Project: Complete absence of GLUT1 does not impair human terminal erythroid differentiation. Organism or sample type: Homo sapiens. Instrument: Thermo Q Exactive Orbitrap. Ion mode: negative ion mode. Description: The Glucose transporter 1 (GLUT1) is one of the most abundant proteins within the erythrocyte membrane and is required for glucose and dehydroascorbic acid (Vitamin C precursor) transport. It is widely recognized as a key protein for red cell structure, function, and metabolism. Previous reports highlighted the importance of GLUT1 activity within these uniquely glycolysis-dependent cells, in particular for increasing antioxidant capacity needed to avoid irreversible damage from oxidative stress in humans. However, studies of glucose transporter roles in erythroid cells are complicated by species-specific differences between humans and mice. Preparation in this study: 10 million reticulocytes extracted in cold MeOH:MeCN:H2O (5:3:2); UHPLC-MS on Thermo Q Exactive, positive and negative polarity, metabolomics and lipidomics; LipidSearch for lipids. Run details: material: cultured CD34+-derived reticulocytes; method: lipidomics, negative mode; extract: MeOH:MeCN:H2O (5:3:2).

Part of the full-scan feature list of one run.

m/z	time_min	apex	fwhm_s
599.381	2.45	2.0e4	5
241.108	2.45	1.7e4	48
220.146	2.45	1.7e4	3
185.910	2.45	1.6e4	43
524.351	2.46	1.2e5	2
664.420	2.46	1.1e5	2
714.470	2.46	8.6e4	2
576.331	2.46	7.9e4	4
481.300	2.46	6.4e4	6
506.289	2.46	6.2e4	2
651.474	2.46	5.2e4	2
492.979	2.46	5.1e4	2
811.458	2.46	3.8e4	2
710.425	2.46	3.7e4	2
412.343	2.46	3.5e4	2
694.394	2.46	3.2e4	2
464.314	2.46	3.2e4	3
241.056	2.46	3.2e4	4
170.832	2.46	2.4e4	48
723.388	2.46	1.9e4	2
437.327	2.46	1.5e4	3
149.060	2.46	1.4e4	5
459.206	2.47	1.5e5	3
495.183	2.47	1.1e5	2
543.238	2.47	9.7e4	2
519.227	2.47	7.5e4	3
755.449	2.47	7.2e4	3
619.189	2.47	6.5e4	3
497.180	2.47	5.0e4	2
466.330	2.47	4.8e4	2
265.217	2.47	2.4e4	3
537.321	2.47	2.3e4	5
248.140	2.47	2.0e4	2
197.852	2.47	1.5e4	6
773.485	2.48	1.5e5	3
556.304	2.48	1.4e5	2
831.400	2.48	1.1e5	2
437.268	2.48	1.1e5	4
836.481	2.48	4.4e4	3
822.550	2.48	3.9e4	4
707.394	2.48	3.8e4	3
347.154	2.48	3.6e4	5
585.342	2.48	3.2e4	2
636.389	2.48	3.2e4	4
493.353	2.48	2.7e4	8
634.373	2.48	2.6e4	9
632.392	2.48	2.3e4	4
143.990	2.48	2.1e4	67
223.020	2.48	1.6e4	3
314.078	2.48	1.4e4	5
447.064	2.49	1.5e5	3
578.347	2.49	1.3e5	3
694.431	2.49	8.5e4	3
225.007	2.49	7.1e4	2
494.325	2.49	6.7e4	5
664.383	2.49	5.2e4	5
673.395	2.49	2.4e4	2
457.317	2.50	1.5e5	3
335.221	2.50	5.3e4	3
383.317	2.50	4.3e4	3
367.286	2.50	3.8e4	7
622.372	2.50	2.6e4	3
718.395	2.50	1.9e4	5
249.892	2.50	1.5e4	11
1159.169	2.50	1.4e4	3
638.405	2.51	1.5e5	2
306.135	2.51	7.8e4	3
419.257	2.51	7.8e4	2
144.865	2.51	7.4e4	32
406.273	2.51	4.5e4	22
534.320	2.51	3.3e4	2
449.327	2.51	2.3e4	3
675.412	2.51	2.1e4	2
752.471	2.51	1.7e4	3
477.359	2.51	1.7e4	3
220.873	2.51	1.2e4	4
190.858	2.52	1.0e5	36
564.367	2.52	6.2e4	4
501.366	2.52	4.0e4	2
853.565	2.52	3.1e4	3
648.388	2.52	2.3e4	3
165.836	2.52	2.1e4	20
210.949	2.52	1.9e4	5
246.895	2.52	1.6e4	7
332.174	2.52	1.6e4	3
159.938	2.52	1.2e4	3
171.884	2.52	1.1e5	39
594.378	2.52	6.3e4	4
466.294	2.52	5.4e4	3
492.345	2.52	4.5e4	2
752.436	2.52	3.4e4	2
389.270	2.52	3.1e4	4
720.447	2.52	2.7e4	7
592.362	2.53	6.6e4	2
325.079	2.53	6.0e4	3
678.400	2.53	4.3e4	6
780.468	2.53	3.7e4	2
690.399	2.53	2.8e4	3
896.541	2.53	2.3e4	4
225.926	2.53	2.0e4	9
795.462	2.53	1.0e5	2
504.310	2.53	6.0e4	3
554.325	2.53	2.3e4	2
723.466	2.53	2.1e4	2
665.356	2.53	1.7e4	3
669.401	2.54	1.4e5	2
477.265	2.54	1.3e5	2
325.286	2.54	8.5e4	3
732.397	2.54	7.8e4	3
388.282	2.54	7.3e4	2
552.367	2.54	6.3e4	3
461.291	2.54	4.0e4	2
753.437	2.54	2.4e4	2
463.284	2.54	2.2e4	3
257.176	2.54	1.5e4	4
836.566	2.55	1.4e5	4
524.351	2.55	8.9e4	3
341.306	2.55	4.0e4	3
764.473	2.55	3.6e4	4
554.383	2.55	3.3e4	4
411.348	2.55	3.2e4	4
953.561	2.55	2.6e4	4
197.906	2.55	2.6e4	23
163.839	2.55	2.2e4	20
796.499	2.55	2.1e4	3
153.868	2.55	1.7e4	11
245.903	2.55	1.4e4	3
421.296	2.56	1.4e5	3
385.236	2.56	8.0e4	3
399.323	2.56	6.6e4	2
471.333	2.56	6.2e4	4
323.220	2.56	4.8e4	3
478.294	2.57	9.1e4	3
575.341	2.57	3.8e4	3
219.175	2.57	3.5e4	13
306.201	2.57	3.4e4	15
922.566	2.57	3.1e4	8
830.555	2.57	1.8e4	6
606.378	2.58	1.5e5	3
908.587	2.58	1.4e5	7
381.337	2.58	1.0e5	4
734.461	2.58	6.2e4	4
365.219	2.58	6.1e4	20
632.394	2.58	5.2e4	4
911.551	2.58	4.1e4	2
904.555	2.58	4.1e4	13
413.291	2.58	3.8e4	2
862.544	2.58	3.5e4	10
951.544	2.58	3.2e4	5
169.122	2.58	2.1e4	12
902.538	2.58	1.7e4	5
906.571	2.59	8.4e4	11
680.415	2.59	7.9e4	3
852.561	2.59	6.4e4	3
766.488	2.59	4.4e4	7
725.427	2.59	3.3e4	4
870.551	2.59	3.1e4	7
672.423	2.59	2.6e4	5
650.404	2.59	2.5e4	7
329.161	2.59	2.2e4	5
288.995	2.59	2.1e4	9
150.055	2.59	2.1e4	7
271.119	2.59	2.0e4	10
716.401	2.60	7.9e4	4
371.066	2.60	7.2e4	4
596.355	2.60	6.6e4	3
948.581	2.60	5.3e4	4
560.333	2.60	5.1e4	6
168.102	2.60	5.1e4	116
226.144	2.60	4.4e4	86
844.534	2.60	2.9e4	22
1059.663	2.60	2.6e4	4
748.477	2.60	2.5e4	4
213.113	2.60	1.7e4	13
450.299	2.62	7.5e4	5
485.348	2.62	6.9e4	4
746.459	2.62	6.1e4	3
488.314	2.62	4.7e4	3
750.406	2.62	4.2e4	3
876.524	2.62	3.5e4	6
744.444	2.62	3.2e4	3
874.509	2.62	2.9e4	6
828.541	2.62	2.8e4	4
327.291	2.62	2.5e4	3
288.182	2.62	2.3e4	29
165.102	2.62	2.2e4	15
219.977	2.62	2.1e4	67
754.489	2.64	7.8e4	4
888.560	2.64	7.6e4	17
433.317	2.64	4.5e4	2
792.505	2.64	3.4e4	3
886.545	2.64	3.3e4	17
687.410	2.64	2.7e4	4
708.446	2.64	1.1e5	4
608.394	2.64	9.5e4	4
610.409	2.64	8.6e4	5
724.478	2.64	6.2e4	2
717.409	2.65	5.5e4	6
577.375	2.65	4.2e4	2
604.363	2.65	3.4e4	10
